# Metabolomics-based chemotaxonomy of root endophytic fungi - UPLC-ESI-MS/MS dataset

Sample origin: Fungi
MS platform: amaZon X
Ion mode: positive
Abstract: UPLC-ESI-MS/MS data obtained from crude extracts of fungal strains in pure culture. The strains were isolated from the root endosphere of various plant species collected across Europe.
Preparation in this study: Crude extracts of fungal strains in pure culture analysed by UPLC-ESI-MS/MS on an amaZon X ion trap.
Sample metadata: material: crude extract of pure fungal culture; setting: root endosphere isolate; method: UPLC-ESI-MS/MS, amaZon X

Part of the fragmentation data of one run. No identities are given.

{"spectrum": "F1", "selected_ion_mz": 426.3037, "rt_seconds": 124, "productMz": [243.9950, 408.0249, 384.0658, 383.0295, 382.0479, 340.0470, 409.0570, 225.9861, 287.0237, 407.0376, 244.9812, 271.9613, 366.0308, 227.9327], "abundance": [999, 635, 518, 502, 396, 380, 255, 173, 157, 142, 125, 117, 79, 72]}

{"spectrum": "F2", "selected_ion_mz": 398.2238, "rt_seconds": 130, "productMz": [380.0641, 362.0557, 381.0526, 244.0161, 363.0410, 354.0645, 379.0928, 226.0442, 279.9987, 336.0906, 369.0202, 244.9677, 310.0099, 312.0832], "abundance": [999, 933, 550, 419, 267, 190, 106, 105, 80, 80, 70, 69, 50, 47]}

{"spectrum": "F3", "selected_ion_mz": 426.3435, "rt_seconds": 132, "productMz": [243.9998, 408.0504, 383.0346, 384.0700, 340.0295, 382.0450, 409.0100, 225.9951, 407.0611, 271.9724, 286.9955, 244.9763, 268.9784, 341.0502], "abundance": [999, 723, 533, 485, 405, 401, 236, 180, 167, 151, 146, 129, 117, 112]}

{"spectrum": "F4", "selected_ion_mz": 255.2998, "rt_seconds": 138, "productMz": [237.0910, 238.1311, 168.0808, 182.0837, 212.0895, 156.0651, 222.0419, 184.0967], "abundance": [999, 152, 139, 76, 48, 45, 39, 32]}

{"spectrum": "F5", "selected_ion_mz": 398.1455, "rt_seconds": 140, "productMz": [354.0750, 380.0798, 372.0535, 381.0473, 363.0829, 336.0862, 362.0644, 355.0660, 373.0400, 310.0496, 378.0852, 337.0718, 244.0310, 352.1245], "abundance": [999, 888, 468, 347, 299, 195, 176, 166, 146, 134, 85, 73, 65, 64]}

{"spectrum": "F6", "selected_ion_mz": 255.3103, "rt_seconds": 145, "productMz": [237.0965, 168.0887, 238.1006, 182.0961, 222.0975, 185.1031], "abundance": [999, 172, 120, 103, 57, 48]}

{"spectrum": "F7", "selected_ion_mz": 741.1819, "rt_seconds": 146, "productMz": [569.0344, 723.0869, 398.0558, 713.0852, 570.0555, 724.0685, 696.0757, 586.0472, 512.0468, 695.1127, 714.1033, 524.0833, 455.0898, 370.0578], "abundance": [999, 534, 370, 363, 314, 312, 273, 265, 247, 212, 208, 191, 173, 171]}

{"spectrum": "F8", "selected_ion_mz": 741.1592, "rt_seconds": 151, "productMz": [569.0432, 723.0735, 713.0846, 398.0331, 512.0774, 569.9976, 696.0944, 695.1161, 586.0494, 370.0742, 724.0477, 524.0260, 541.0512, 455.0418], "abundance": [999, 502, 457, 341, 310, 305, 296, 214, 171, 144, 137, 135, 107, 105]}

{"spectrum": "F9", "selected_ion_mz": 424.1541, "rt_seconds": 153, "productMz": [379.9946, 327.9862, 406.0399, 243.9920, 407.0275, 382.0413, 336.0002, 380.9956, 394.0013, 339.9821, 362.0533, 405.0494, 367.0305, 324.0332], "abundance": [999, 910, 751, 628, 603, 444, 306, 306, 250, 247, 222, 210, 209, 201]}

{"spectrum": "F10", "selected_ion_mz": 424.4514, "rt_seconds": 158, "productMz": [406.0494, 243.9706, 382.0627, 380.0702, 407.0544, 324.0372, 408.1007, 327.9626, 285.9984, 394.0298, 405.0264, 330.0193, 364.1378, 379.0353], "abundance": [999, 952, 942, 751, 718, 601, 555, 492, 472, 406, 368, 328, 307, 293]}

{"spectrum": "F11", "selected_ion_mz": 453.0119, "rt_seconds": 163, "productMz": [409.0850, 436.0525, 433.0905, 434.0780, 407.9589, 435.0521, 410.0918, 384.0166, 437.0878, 407.0679, 363.9567, 385.0593, 297.0242, 389.0490], "abundance": [999, 935, 898, 709, 538, 432, 267, 234, 132, 127, 126, 124, 95, 91]}

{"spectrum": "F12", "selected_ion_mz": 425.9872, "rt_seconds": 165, "productMz": [407.9963, 406.1118, 407.0645, 409.0347, 381.9970, 379.9827, 288.0173, 381.0872, 362.0632, 210.0818, 243.9760, 397.9894, 338.1025, 246.0594], "abundance": [999, 828, 790, 716, 599, 574, 566, 360, 352, 329, 320, 278, 252, 247]}

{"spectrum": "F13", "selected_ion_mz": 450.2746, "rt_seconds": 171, "productMz": [363.9655, 407.9657, 254.0078, 339.0024, 269.9824, 408.9537, 253.0125, 363.1090, 365.9403, 362.0145, 364.9789, 255.0181, 432.0358, 405.9821], "abundance": [999, 923, 570, 398, 257, 180, 176, 156, 150, 131, 123, 90, 87, 81]}

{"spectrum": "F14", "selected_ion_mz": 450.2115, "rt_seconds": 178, "productMz": [363.9571, 407.9470, 253.9663, 339.0212, 269.9514, 252.9826, 408.9595, 365.9106, 363.0918, 434.0328, 364.7191, 432.0505, 433.0053, 364.9599], "abundance": [999, 901, 598, 435, 239, 215, 202, 193, 158, 115, 100, 95, 87, 82]}

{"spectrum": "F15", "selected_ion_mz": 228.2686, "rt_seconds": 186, "productMz": [126.1378, 211.0524, 209.1639, 210.0602, 150.9634, 196.9040, 141.0652, 115.1468, 128.9434], "abundance": [999, 197, 160, 157, 92, 87, 73, 48, 46]}

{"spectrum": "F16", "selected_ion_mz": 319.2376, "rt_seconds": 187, "productMz": [258.9989, 241.0187, 213.0304, 137.0888, 197.0574, 301.0338, 109.1339, 231.0348, 187.0359, 216.9705, 242.0123, 143.1008, 155.0707, 199.0418], "abundance": [999, 931, 696, 561, 369, 340, 274, 234, 221, 167, 155, 145, 137, 123]}

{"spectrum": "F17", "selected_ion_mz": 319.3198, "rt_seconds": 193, "productMz": [259.0066, 241.0092, 213.0088, 137.0957, 301.0767, 197.0919, 109.1339, 231.0347, 199.0092, 217.0032, 155.0597, 187.0429, 143.0542, 273.0289], "abundance": [999, 795, 560, 448, 256, 232, 220, 203, 174, 130, 128, 119, 100, 97]}

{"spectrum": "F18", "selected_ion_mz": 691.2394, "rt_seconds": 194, "productMz": [513.9537, 494.9022, 601.8649, 674.0038, 514.9568, 602.9454, 372.8902, 491.0110, 515.8987, 493.9301, 513.3524, 495.9612, 371.9524, 671.9424], "abundance": [999, 722, 432, 379, 288, 285, 247, 243, 241, 209, 198, 186, 180, 167]}

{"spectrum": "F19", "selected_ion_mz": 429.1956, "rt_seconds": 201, "productMz": [411.1069, 327.1898, 225.1098, 410.1075, 393.1348, 412.1224, 226.0830, 375.0400, 255.1496, 384.0004, 401.1070, 328.1322, 265.1378, 402.1320], "abundance": [999, 800, 549, 490, 446, 261, 248, 205, 161, 150, 147, 144, 131, 123]}

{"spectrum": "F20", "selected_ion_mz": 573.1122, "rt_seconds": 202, "productMz": [554.1367, 556.1725, 250.9863, 555.1379, 538.1849, 536.1351, 382.1263, 369.0458, 372.0398, 370.0375, 378.9868, 553.0338, 537.1154, 557.0355], "abundance": [999, 799, 642, 564, 358, 192, 187, 161, 154, 135, 122, 90, 89, 82]}

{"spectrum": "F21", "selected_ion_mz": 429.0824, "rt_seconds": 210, "productMz": [411.0933, 393.0802, 375.0758, 409.1022, 412.0868, 323.0558, 410.0842, 331.1271, 357.0934, 394.1595, 349.0604, 305.0612, 369.0579, 327.2336], "abundance": [999, 623, 295, 269, 247, 245, 165, 146, 127, 125, 104, 90, 73, 70]}

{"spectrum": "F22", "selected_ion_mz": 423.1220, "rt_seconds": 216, "productMz": [322.0669, 223.0659, 404.0833, 405.0907, 406.0932, 280.1069, 210.0497, 387.1425, 340.0288, 392.0415, 279.0506, 224.0663, 378.0143, 403.1572], "abundance": [999, 961, 913, 800, 407, 309, 305, 304, 231, 209, 180, 176, 161, 148]}

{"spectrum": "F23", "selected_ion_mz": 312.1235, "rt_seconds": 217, "productMz": [177.0432, 188.0048, 145.0833, 293.0719, 117.1229, 178.0195, 189.0422, 292.0557, 294.0624, 267.0450, 146.1066, 176.0326, 175.0378, 295.0170], "abundance": [999, 625, 620, 150, 81, 71, 43, 42, 38, 38, 37, 36, 32, 30]}

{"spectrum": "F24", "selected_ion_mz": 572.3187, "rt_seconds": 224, "productMz": [554.1639, 555.1672, 536.2085, 537.1530, 518.1449, 556.1893, 382.1641, 553.1433], "abundance": [999, 335, 202, 78, 62, 61, 41, 33]}

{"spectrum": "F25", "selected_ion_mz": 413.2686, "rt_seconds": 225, "productMz": [395.0921, 394.0991, 377.1126, 396.0517, 376.1078, 351.1042, 352.1087, 359.1328, 333.1216, 370.1725, 379.1010, 350.1463, 216.1294, 368.1037], "abundance": [999, 441, 353, 241, 102, 102, 77, 76, 75, 63, 50, 46, 44, 43]}

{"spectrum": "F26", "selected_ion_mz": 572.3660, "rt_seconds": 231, "productMz": [554.1696, 555.1432, 536.1885, 553.0677, 537.1629, 556.1107, 518.1788, 538.1759, 373.0809, 528.0551, 519.1813], "abundance": [999, 345, 299, 161, 124, 95, 80, 73, 43, 35, 32]}

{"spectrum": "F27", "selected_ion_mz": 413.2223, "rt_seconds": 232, "productMz": [395.1138, 377.1015, 393.1166, 396.0981, 359.0977, 351.0999, 394.1015, 333.1283, 378.1601, 317.0989, 315.0837, 275.0860, 335.1188, 375.1553], "abundance": [999, 548, 203, 175, 163, 116, 100, 100, 63, 55, 46, 45, 42, 38]}

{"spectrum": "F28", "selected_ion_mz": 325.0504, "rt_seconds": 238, "productMz": [307.0510, 289.0439, 237.0881, 265.0499, 205.0918, 308.0954, 153.0618, 283.0919, 239.0287, 305.0920, 179.0674, 238.0997, 203.0574, 247.0379], "abundance": [999, 366, 280, 280, 226, 164, 142, 130, 115, 68, 64, 59, 56, 55]}

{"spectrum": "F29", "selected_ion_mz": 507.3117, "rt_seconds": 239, "productMz": [377.0721, 490.1041, 271.0818, 378.0548, 327.0859, 379.0419, 489.0467, 309.0494, 491.0314, 272.0659], "abundance": [999, 250, 195, 187, 89, 62, 58, 40, 38, 34]}

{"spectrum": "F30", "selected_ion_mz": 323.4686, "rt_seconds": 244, "productMz": [305.0290, 281.0512, 287.0630, 179.0971, 306.0430, 235.0717, 263.0689, 203.0438, 236.0623, 245.0289, 287.9982, 221.0478, 151.0569], "abundance": [999, 243, 222, 218, 162, 160, 100, 86, 48, 45, 40, 39, 33]}

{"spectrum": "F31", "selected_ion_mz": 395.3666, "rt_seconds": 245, "productMz": [377.1153, 359.0739, 378.1255, 333.1249, 275.0900, 205.1085, 360.1150, 257.0631, 335.1888, 315.0900, 223.1009, 341.1575, 351.1523], "abundance": [999, 260, 191, 171, 106, 82, 52, 47, 47, 43, 40, 40, 34]}

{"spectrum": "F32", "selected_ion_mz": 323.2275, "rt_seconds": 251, "productMz": [305.0539, 281.0873, 179.0567, 235.0807, 287.0509, 263.0076, 203.0583, 306.0305, 151.0221, 236.1374, 245.0375, 288.1034, 282.0292], "abundance": [999, 244, 240, 230, 210, 112, 106, 85, 57, 48, 47, 38, 31]}

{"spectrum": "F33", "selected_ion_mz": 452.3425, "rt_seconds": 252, "productMz": [434.1133, 435.1292, 416.0989, 368.0293, 398.0906, 417.1136, 433.0773, 284.0481, 436.1027, 236.0826], "abundance": [999, 271, 121, 82, 62, 58, 46, 42, 35, 31]}

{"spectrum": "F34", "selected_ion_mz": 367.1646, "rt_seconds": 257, "productMz": [349.0577, 179.0242, 350.0439, 325.1091, 331.0984, 279.0801, 305.0589, 247.0606, 269.0100, 307.0402, 348.0687, 306.0209, 261.1006, 243.0323], "abundance": [999, 339, 264, 231, 199, 190, 167, 147, 115, 97, 95, 73, 65, 63]}

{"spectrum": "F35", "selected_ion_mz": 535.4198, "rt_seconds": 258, "productMz": [279.0779, 372.0267, 280.0568, 517.1104, 516.1025, 518.0713, 519.1223, 491.0523, 350.9287, 281.0798, 373.0257, 374.0049, 239.1807, 307.0541], "abundance": [999, 413, 224, 203, 188, 134, 123, 99, 82, 73, 73, 64, 64, 52]}

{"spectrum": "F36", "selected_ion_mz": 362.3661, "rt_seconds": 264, "productMz": [344.0621, 345.0588, 296.0217, 326.0750, 236.0751, 206.0965, 301.0733, 277.9841, 297.0192, 224.1163, 334.1011, 218.0722, 327.0262], "abundance": [999, 214, 211, 117, 75, 68, 57, 52, 48, 44, 34, 33, 31]}

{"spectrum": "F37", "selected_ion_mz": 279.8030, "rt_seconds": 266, "productMz": [262.0502, 244.1322, 260.0647, 252.1065, 263.1910, 261.0763, 193.0105, 235.0480, 253.0434, 235.9839, 245.0811, 175.0392, 211.0902, 185.0947], "abundance": [999, 821, 346, 308, 277, 274, 268, 219, 131, 122, 103, 102, 95, 90]}

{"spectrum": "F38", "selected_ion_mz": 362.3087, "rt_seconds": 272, "productMz": [344.0659, 260.0812, 296.0012, 326.0477, 345.0811, 278.0703, 236.0605, 301.0240, 343.0521, 206.0314, 217.9882], "abundance": [999, 300, 158, 137, 114, 70, 61, 60, 51, 38, 32]}

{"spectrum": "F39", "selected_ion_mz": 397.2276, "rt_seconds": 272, "productMz": [379.1190, 361.1136, 380.0996, 277.1139, 335.1411, 317.1486, 378.1124, 362.1347, 319.0355, 259.0803, 343.1231, 360.1367, 295.0932, 315.0944], "abundance": [999, 369, 195, 150, 117, 66, 65, 61, 54, 51, 47, 44, 41, 41]}

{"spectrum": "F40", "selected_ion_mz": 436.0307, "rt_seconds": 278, "productMz": [418.1202, 419.1097, 352.0688, 416.1747, 400.1673, 417.1543, 236.1435, 353.1385], "abundance": [999, 267, 142, 136, 110, 43, 38, 35]}

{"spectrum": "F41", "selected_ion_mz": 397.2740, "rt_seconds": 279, "productMz": [379.1305, 378.1590, 380.0907, 361.1430, 351.0858, 381.0626, 276.1325, 363.1154, 352.0319, 360.1268, 335.0830, 277.0623, 206.0558, 224.0208], "abundance": [999, 211, 164, 112, 65, 62, 60, 52, 44, 43, 37, 35, 34, 30]}

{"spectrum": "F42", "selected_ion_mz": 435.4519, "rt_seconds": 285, "productMz": [416.0942, 417.0920, 418.1086, 236.1052, 372.1350, 390.1495, 398.1419, 350.0440, 373.1324, 199.0987], "abundance": [999, 322, 166, 126, 106, 94, 93, 71, 44, 40]}

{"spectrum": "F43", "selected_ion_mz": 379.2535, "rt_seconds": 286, "productMz": [361.1139, 259.1150, 362.1115, 343.0966, 319.1352, 207.0977, 317.1091, 335.1114, 189.1107, 277.1039, 360.1303, 239.0338, 291.0873, 179.0330], "abundance": [999, 337, 300, 257, 149, 130, 103, 96, 93, 93, 91, 88, 80, 74]}

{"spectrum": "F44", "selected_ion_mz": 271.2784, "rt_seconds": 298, "productMz": [214.0263, 215.0192, 251.0964, 216.0529, 207.2248, 233.0483, 206.9849], "abundance": [999, 456, 103, 72, 43, 38, 30]}

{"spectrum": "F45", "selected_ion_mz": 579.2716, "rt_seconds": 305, "productMz": [293.0635, 294.0821, 309.0784, 310.0851], "abundance": [999, 175, 167, 42]}

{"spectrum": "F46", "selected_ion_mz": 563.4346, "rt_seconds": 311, "productMz": [293.0859, 544.0670, 545.1232, 371.0442, 294.1135, 546.1085, 318.0338, 299.0247, 298.0082, 485.0507, 504.1622, 526.0701, 372.0786, 516.0897], "abundance": [999, 282, 265, 234, 211, 198, 167, 108, 92, 90, 85, 85, 83, 68]}

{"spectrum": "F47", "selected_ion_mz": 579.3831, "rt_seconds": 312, "productMz": [316.0343, 560.0990, 562.1307, 561.0526, 490.0446, 293.1549, 563.0626, 364.0949, 542.0494, 535.1361, 534.0972, 317.9943, 518.0416, 508.1295], "abundance": [999, 586, 451, 388, 307, 259, 244, 169, 153, 139, 117, 116, 103, 86]}

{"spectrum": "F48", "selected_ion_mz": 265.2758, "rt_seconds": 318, "productMz": [133.1466, 191.0833, 229.0997, 247.0805, 105.1285, 201.0964, 135.1060, 219.0897, 115.1211, 209.1121, 203.0597, 245.0795, 151.1068, 192.1345], "abundance": [999, 999, 462, 339, 307, 299, 225, 202, 147, 125, 110, 106, 101, 85]}

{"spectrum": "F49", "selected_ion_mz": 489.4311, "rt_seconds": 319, "productMz": [309.0641, 472.1248, 471.0496, 470.1026, 445.1136, 473.0971, 447.1523, 293.0638, 454.1759, 429.1625, 353.0481, 444.1003, 295.0312, 280.1171], "abundance": [999, 663, 567, 546, 542, 519, 395, 329, 317, 198, 186, 169, 159, 157]}

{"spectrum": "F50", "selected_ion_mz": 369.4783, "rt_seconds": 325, "productMz": [266.1362, 154.0765, 267.1733, 172.0818, 171.0924, 351.1671, 353.1641, 155.1098, 268.1703, 126.1349, 189.1077], "abundance": [999, 559, 165, 157, 141, 91, 82, 49, 47, 46, 33]}

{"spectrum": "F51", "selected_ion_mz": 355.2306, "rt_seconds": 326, "productMz": [266.1380, 309.1510, 267.1357, 192.1294, 310.1417], "abundance": [999, 213, 151, 43, 39]}

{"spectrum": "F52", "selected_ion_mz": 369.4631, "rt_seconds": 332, "productMz": [266.1395, 154.0681, 172.0939, 267.1782, 351.1115, 171.0845, 189.0772, 181.1835, 192.0813, 321.9587, 352.0867, 155.1259, 333.1539, 210.1524], "abundance": [999, 465, 175, 135, 132, 125, 65, 47, 38, 38, 36, 35, 35, 35]}

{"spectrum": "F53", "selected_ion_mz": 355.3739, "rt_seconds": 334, "productMz": [266.1331, 336.0641, 308.1123, 337.1331, 309.2234, 228.0140, 310.1284, 312.0580, 176.0165, 284.1982, 294.0371, 255.9991, 311.1804, 267.1131], "abundance": [999, 533, 407, 376, 265, 237, 225, 216, 184, 144, 124, 123, 104, 70]}

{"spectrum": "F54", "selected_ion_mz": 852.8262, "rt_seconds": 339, "productMz": [707.4150, 706.3909, 708.4166, 398.3572, 399.3423], "abundance": [999, 873, 397, 325, 254]}

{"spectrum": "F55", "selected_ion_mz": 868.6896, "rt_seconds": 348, "productMz": [849.2054, 848.2284, 850.2118, 602.1027, 722.4191, 603.1136, 851.1942, 706.4193, 832.2892, 451.1299, 707.3982, 723.3658, 831.2581, 603.9668], "abundance": [999, 842, 631, 461, 461, 430, 338, 329, 325, 303, 301, 292, 243, 240]}

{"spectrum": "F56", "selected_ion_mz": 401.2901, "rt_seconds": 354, "productMz": [383.1811, 365.1926, 347.2534, 269.1881, 249.1301, 267.1420, 285.1468, 241.1709, 251.1651, 384.2063, 173.1189, 329.1696, 366.2737, 211.1307], "abundance": [999, 886, 635, 510, 500, 486, 359, 330, 329, 328, 286, 272, 253, 247]}

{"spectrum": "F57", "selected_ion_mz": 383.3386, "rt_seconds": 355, "productMz": [266.1482, 337.1935, 366.1023, 365.1394, 364.1499, 347.2225, 338.1786, 269.0931, 279.2088, 267.1607, 355.1349, 307.1002, 319.0648, 145.0976], "abundance": [999, 818, 614, 607, 365, 360, 357, 143, 116, 107, 98, 94, 87, 87]}

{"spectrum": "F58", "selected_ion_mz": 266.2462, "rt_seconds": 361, "productMz": [192.0975, 248.1183, 203.1011, 247.0468, 133.1433, 210.0717, 249.1096, 204.0612, 164.1045, 205.0524, 191.1276, 153.1993, 193.1417, 181.1357], "abundance": [999, 920, 903, 896, 421, 351, 286, 270, 256, 244, 192, 180, 178, 165]}

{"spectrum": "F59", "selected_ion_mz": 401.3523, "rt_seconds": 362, "productMz": [365.1844, 383.1390, 269.1390, 267.1288, 249.1630, 285.1989, 347.1780, 251.1584, 268.1338, 382.1677, 337.1824, 147.1228, 239.1560, 171.0768], "abundance": [999, 990, 959, 943, 765, 706, 536, 524, 462, 408, 392, 346, 309, 292]}

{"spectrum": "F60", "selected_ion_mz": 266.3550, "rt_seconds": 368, "productMz": [247.0478, 248.0594, 203.0998, 192.0496, 198.0939, 133.1416, 249.0737, 114.1001, 204.0098, 219.0534, 193.1353, 170.0331, 191.0078, 180.1972], "abundance": [999, 694, 551, 464, 460, 298, 234, 196, 186, 161, 139, 137, 127, 126]}
